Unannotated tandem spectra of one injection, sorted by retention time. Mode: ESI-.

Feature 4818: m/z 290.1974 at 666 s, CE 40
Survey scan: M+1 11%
mass: 50.7807; 57.6888; 58.2879; 59.7493; 63.5618; 68.4490; 78.3666; 118.9395; 121.5296; 141.0682; 235.4955
Relative intensity: 73; 76; 86; 77; 91; 88; 83; 82; 94; 82; 100

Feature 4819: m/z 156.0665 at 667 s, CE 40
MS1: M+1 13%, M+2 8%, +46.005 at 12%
mass: 89.0241; 100.0117; 128.9010
Relative intensity: 100; 72; 81

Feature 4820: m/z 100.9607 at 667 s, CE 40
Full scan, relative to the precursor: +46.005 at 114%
mass: 66.0598; 72.9877; 100.9608
Relative intensity: 1; 1; 100

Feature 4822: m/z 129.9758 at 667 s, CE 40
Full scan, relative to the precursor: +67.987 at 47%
mass: 61.9878
Relative intensity: 100

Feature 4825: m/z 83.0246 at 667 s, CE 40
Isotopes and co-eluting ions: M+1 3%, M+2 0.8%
mass: 51.0404; 66.9585; 68.0011; 83.0247
Relative intensity: 1; 1; 1; 100

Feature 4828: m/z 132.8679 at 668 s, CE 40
mass: 56.0847; 59.8883; 96.9695; 103.1258; 132.8680
Relative intensity: 1; 1; 2; 1; 100

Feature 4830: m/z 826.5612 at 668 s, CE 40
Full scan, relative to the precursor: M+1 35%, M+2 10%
mass: 85.9665; 242.1261; 255.2332; 766.5471
Relative intensity: 72; 75; 90; 100

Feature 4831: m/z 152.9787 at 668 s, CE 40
mass: 64.9983; 108.0449; 108.9884; 109.0295
Relative intensity: 76; 54; 89; 100

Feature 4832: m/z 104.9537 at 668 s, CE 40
mass: 53.7397
Relative intensity: 100

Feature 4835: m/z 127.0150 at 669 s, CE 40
mass: 78.0926; 82.9458; 127.0149
Relative intensity: 46; 100; 56

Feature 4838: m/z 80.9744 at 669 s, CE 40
mass: 50.0816; 52.8260
Relative intensity: 94; 100

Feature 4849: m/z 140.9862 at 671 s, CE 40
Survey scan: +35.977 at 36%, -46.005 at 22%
mass: 82.9540; 83.0247; 92.0873; 97.0593; 99.0563
Relative intensity: 91; 75; 51; 100; 66

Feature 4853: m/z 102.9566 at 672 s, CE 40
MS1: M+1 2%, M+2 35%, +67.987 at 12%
mass: 59.0132; 74.9612; 78.7271; 89.9252; 98.5249
Relative intensity: 100; 57; 11; 11; 13

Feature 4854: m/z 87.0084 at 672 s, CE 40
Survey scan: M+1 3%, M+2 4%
mass: 59.3528; 60.9849; 85.4853; 87.0084
Relative intensity: 8; 8; 8; 100

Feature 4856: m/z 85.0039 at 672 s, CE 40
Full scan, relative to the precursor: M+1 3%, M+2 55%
mass: 53.0733; 57.9927; 66.0048; 71.0274; 85.0039
Relative intensity: 1; 4; 1; 1; 100

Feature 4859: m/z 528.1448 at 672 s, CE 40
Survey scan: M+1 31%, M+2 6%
mass: 55.9073; 58.0097; 75.9179; 79.9568; 94.1126; 100.0036; 131.0371; 132.0457; 160.8309; 348.1352; 425.1349; 508.3549
Relative intensity: 60; 53; 54; 79; 55; 90; 62; 100; 51; 74; 65; 60

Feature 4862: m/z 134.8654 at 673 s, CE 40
mass: 71.4592; 82.9679; 98.1394; 101.8066; 134.8656
Relative intensity: 1; 1; 1; 1; 100

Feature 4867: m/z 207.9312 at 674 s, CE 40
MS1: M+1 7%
mass: 73.0291; 91.0082; 103.9204; 126.0678
Relative intensity: 66; 56; 100; 72

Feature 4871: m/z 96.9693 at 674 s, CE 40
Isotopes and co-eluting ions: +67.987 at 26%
mass: 78.9585; 96.9694
Relative intensity: 100; 16

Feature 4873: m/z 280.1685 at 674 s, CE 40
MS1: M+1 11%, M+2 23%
mass: 63.0373; 92.0867; 104.1242; 111.1152
Relative intensity: 69; 100; 84; 76

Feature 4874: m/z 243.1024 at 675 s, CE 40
mass: 118.9661; 146.9611; 174.9561; 199.1134; 243.1022
Relative intensity: 54; 100; 40; 35; 12

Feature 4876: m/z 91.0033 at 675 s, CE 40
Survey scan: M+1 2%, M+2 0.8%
mass: 65.0139; 78.1040
Relative intensity: 100; 59

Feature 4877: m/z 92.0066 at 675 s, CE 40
mass: 65.0139
Relative intensity: 100

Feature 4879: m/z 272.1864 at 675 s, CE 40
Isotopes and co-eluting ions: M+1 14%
mass: 58.9440; 96.1109; 205.0440; 223.9718; 228.9096; 264.2359
Relative intensity: 77; 85; 100; 91; 90; 93

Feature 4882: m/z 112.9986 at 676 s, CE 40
mass: 68.9952
Relative intensity: 100

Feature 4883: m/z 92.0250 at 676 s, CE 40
mass: 65.0139; 92.0250
Relative intensity: 100; 47

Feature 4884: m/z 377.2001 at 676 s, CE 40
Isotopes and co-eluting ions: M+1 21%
mass: 60.0628; 63.9619; 79.9569; 80.9648; 92.0805; 128.1391; 207.1070; 279.2341; 297.2434; 377.2025
Relative intensity: 8; 51; 100; 57; 12; 7; 41; 10; 16; 51

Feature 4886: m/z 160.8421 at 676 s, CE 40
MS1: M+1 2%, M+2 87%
mass: 56.0688; 59.0131; 73.0289; 85.0291; 104.9861; 108.1442; 108.9155; 160.8422
Relative intensity: 6; 10; 10; 8; 12; 6; 7; 100

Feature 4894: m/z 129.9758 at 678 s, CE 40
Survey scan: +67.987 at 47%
mass: 61.9877
Relative intensity: 100

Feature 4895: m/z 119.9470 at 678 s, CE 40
mass: 61.9877
Relative intensity: 100

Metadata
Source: Canis lupus familiaris
Instrument: Thermo Q Exactive Orbitrap
Preparation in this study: Serum (100 µL) precipitated with 8:1:1 acetonitrile:methanol:acetone, dried, reconstituted in 0.1% formic acid; reversed-phase C18-PFP UHPLC, Q Exactive Orbitrap, positive and negative ESI separate injections.
Material: serum
Sample: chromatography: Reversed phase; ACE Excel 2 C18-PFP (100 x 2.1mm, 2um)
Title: Canine Diabetes - Preliminary Evaluation of Testing Methods
